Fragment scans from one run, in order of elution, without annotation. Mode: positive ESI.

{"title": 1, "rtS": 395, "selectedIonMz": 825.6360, "msms": [[184.073, 27], [185.076, 4], [386.278, 7], [387.282, 9], [607.501, 3], [609.513, 5], [750.538, 24], [761.588, 4], [762.590, 73], [764.529, 4], [766.583, 11], [767.577, 100]]}

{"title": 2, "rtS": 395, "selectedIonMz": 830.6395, "msms": [[184.073, 28], [750.538, 9], [762.542, 4], [762.590, 16], [766.574, 5], [767.580, 69], [771.488, 3], [772.586, 100], [825.616, 30], [830.639, 14]]}

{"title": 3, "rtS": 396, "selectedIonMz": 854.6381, "msms": [[184.073, 26], [669.579, 3], [750.529, 3], [762.564, 3], [762.596, 6], [767.582, 28], [771.495, 4], [772.583, 100], [796.585, 60], [825.617, 15], [830.512, 3], [830.563, 17], [830.636, 12], [854.640, 13]]}

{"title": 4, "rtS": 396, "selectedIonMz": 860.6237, "msms": [[184.072, 38], [669.578, 6], [762.543, 3], [762.596, 4], [767.576, 17], [771.494, 4], [772.585, 55], [796.585, 86], [825.604, 5], [825.635, 5], [830.572, 11], [830.636, 7], [854.580, 4], [854.631, 13], [860.619, 100]]}

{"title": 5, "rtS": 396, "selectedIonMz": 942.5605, "msms": [[184.073, 22], [748.526, 9], [767.585, 7], [772.587, 30], [796.585, 40], [830.526, 3], [830.582, 4], [854.580, 3], [854.638, 6], [860.614, 100], [942.562, 9]]}

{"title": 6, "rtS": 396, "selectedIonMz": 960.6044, "msms": [[184.073, 14], [195.036, 6], [364.255, 3], [385.271, 7], [625.519, 5], [748.526, 13], [766.574, 61], [767.573, 8], [772.584, 25], [796.579, 36], [825.640, 3], [830.576, 5], [830.636, 4], [854.599, 3], [854.644, 6], [860.498, 3], [860.614, 100], [942.544, 11], [942.612, 7], [960.604, 18]]}

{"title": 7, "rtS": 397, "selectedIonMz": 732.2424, "msms": [[184.074, 88], [185.077, 4], [203.180, 3], [266.287, 6], [279.267, 3], [361.274, 61], [364.263, 32], [583.508, 17], [706.522, 3], [724.529, 100]]}

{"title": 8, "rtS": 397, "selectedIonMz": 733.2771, "msms": [[184.073, 100], [185.076, 11], [361.275, 12], [364.263, 7], [583.512, 6], [591.522, 4], [724.528, 37], [731.607, 78]]}

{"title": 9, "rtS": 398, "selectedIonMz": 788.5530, "msms": [[184.073, 14], [185.076, 4], [186.078, 4], [385.275, 7], [386.278, 13], [387.281, 7], [388.284, 6], [390.278, 4], [391.280, 4], [393.287, 3], [603.540, 5], [634.529, 4], [637.520, 79], [647.502, 7], [729.481, 7], [775.550, 15], [777.560, 3], [778.545, 100]]}

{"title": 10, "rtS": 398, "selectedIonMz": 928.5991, "msms": [[184.074, 43], [734.570, 52], [810.603, 100], [928.601, 12]]}

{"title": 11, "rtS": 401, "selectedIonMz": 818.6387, "msms": [[184.074, 20], [760.586, 100], [804.592, 8]]}

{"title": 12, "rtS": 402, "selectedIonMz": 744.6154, "msms": [[184.073, 100], [185.077, 4], [311.259, 4], [313.274, 10], [337.274, 34], [364.261, 13], [388.262, 5], [559.511, 12], [602.521, 4], [603.527, 17], [700.527, 78], [706.571, 53], [742.233, 4]]}

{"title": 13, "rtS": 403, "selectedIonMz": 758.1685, "msms": [[184.073, 9], [327.290, 12], [613.519, 100], [744.592, 25], [754.540, 73]]}

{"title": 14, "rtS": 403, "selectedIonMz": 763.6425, "msms": [[184.073, 100], [185.076, 37], [186.078, 25], [187.081, 3], [378.277, 5], [379.280, 4], [385.275, 9], [386.278, 11], [622.528, 4], [761.179, 6], [761.591, 9]]}

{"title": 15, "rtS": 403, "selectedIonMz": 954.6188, "msms": [[184.073, 15], [760.585, 100], [763.595, 23], [954.615, 25]]}

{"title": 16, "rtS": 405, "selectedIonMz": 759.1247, "msms": [[184.073, 58], [203.180, 6], [266.286, 10], [269.227, 4], [279.271, 6], [292.301, 15], [361.274, 65], [364.262, 28], [387.291, 100], [390.277, 43], [609.525, 20], [732.539, 5], [750.542, 14]]}

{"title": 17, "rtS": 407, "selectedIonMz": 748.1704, "msms": [[184.072, 8], [264.268, 13], [337.272, 16], [338.278, 24], [339.281, 19], [340.292, 6], [341.294, 4], [390.278, 9], [391.282, 12], [392.286, 8], [520.508, 18], [530.525, 3], [548.542, 8], [586.529, 4], [587.531, 23], [710.596, 13], [728.548, 100]]}

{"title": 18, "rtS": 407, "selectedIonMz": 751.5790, "msms": [[203.179, 5], [204.182, 3], [269.227, 4], [270.230, 3], [292.299, 4], [293.303, 3], [361.274, 95], [362.278, 100], [364.262, 29], [365.265, 20], [387.290, 56], [388.293, 69], [390.277, 70], [391.281, 62], [484.282, 7], [485.287, 11], [511.301, 5], [609.522, 10], [610.528, 89], [728.554, 10], [733.536, 15], [749.170, 8]]}

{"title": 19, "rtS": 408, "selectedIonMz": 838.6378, "msms": [[184.073, 27], [185.076, 5], [836.613, 100]]}

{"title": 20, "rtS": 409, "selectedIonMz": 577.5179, "msms": [[252.269, 6], [264.269, 63], [282.280, 9], [502.500, 7], [520.509, 73], [538.517, 7], [577.519, 100]]}

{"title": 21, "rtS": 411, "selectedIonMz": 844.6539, "msms": [[184.073, 20], [786.602, 100], [844.657, 13]]}

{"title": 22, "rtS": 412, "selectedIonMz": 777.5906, "msms": [[184.073, 5], [292.299, 4], [361.273, 12], [362.276, 6], [387.289, 100], [388.292, 47], [390.276, 44], [391.279, 21], [416.292, 8], [417.293, 3], [510.298, 4], [511.300, 3], [604.540, 7], [635.541, 17], [636.542, 28], [745.558, 4]]}

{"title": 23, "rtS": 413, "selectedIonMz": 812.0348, "msms": [[184.073, 100], [185.075, 24], [809.039, 9]]}

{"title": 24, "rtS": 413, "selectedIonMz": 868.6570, "msms": [[184.073, 16], [649.518, 9], [773.507, 8], [810.603, 100], [814.618, 14], [832.585, 37], [868.655, 16]]}

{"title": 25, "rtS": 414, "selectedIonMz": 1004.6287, "msms": [[184.073, 16], [810.602, 100], [814.622, 4], [832.583, 11], [868.653, 9], [1004.633, 7]]}

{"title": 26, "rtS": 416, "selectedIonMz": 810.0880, "msms": [[184.073, 36], [616.177, 4], [626.521, 4], [750.517, 3], [774.604, 100]]}

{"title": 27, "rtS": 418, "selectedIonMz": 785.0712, "msms": [[184.073, 14], [330.280, 4], [341.306, 35], [395.317, 4], [627.535, 100]]}

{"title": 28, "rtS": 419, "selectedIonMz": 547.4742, "msms": [[250.257, 5], [262.253, 56], [263.237, 3], [263.256, 7], [264.272, 9], [265.261, 2], [280.262, 11], [305.140, 4], [528.517, 6], [529.528, 2], [545.746, 2], [547.472, 100]]}

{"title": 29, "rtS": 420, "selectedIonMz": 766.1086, "msms": [[378.277, 21], [387.290, 60], [388.293, 4], [623.537, 15], [764.560, 100]]}

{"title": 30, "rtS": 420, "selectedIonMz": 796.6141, "msms": [[184.073, 7], [649.512, 6], [653.551, 8], [654.553, 18], [655.557, 100], [790.540, 22], [790.607, 8]]}

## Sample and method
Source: Rattus norvegicus
Preparation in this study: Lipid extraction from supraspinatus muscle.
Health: rotator cuff tear
Material: supraspinatus muscle
Time: 30 days after surgery
Setting: right shoulder
Study: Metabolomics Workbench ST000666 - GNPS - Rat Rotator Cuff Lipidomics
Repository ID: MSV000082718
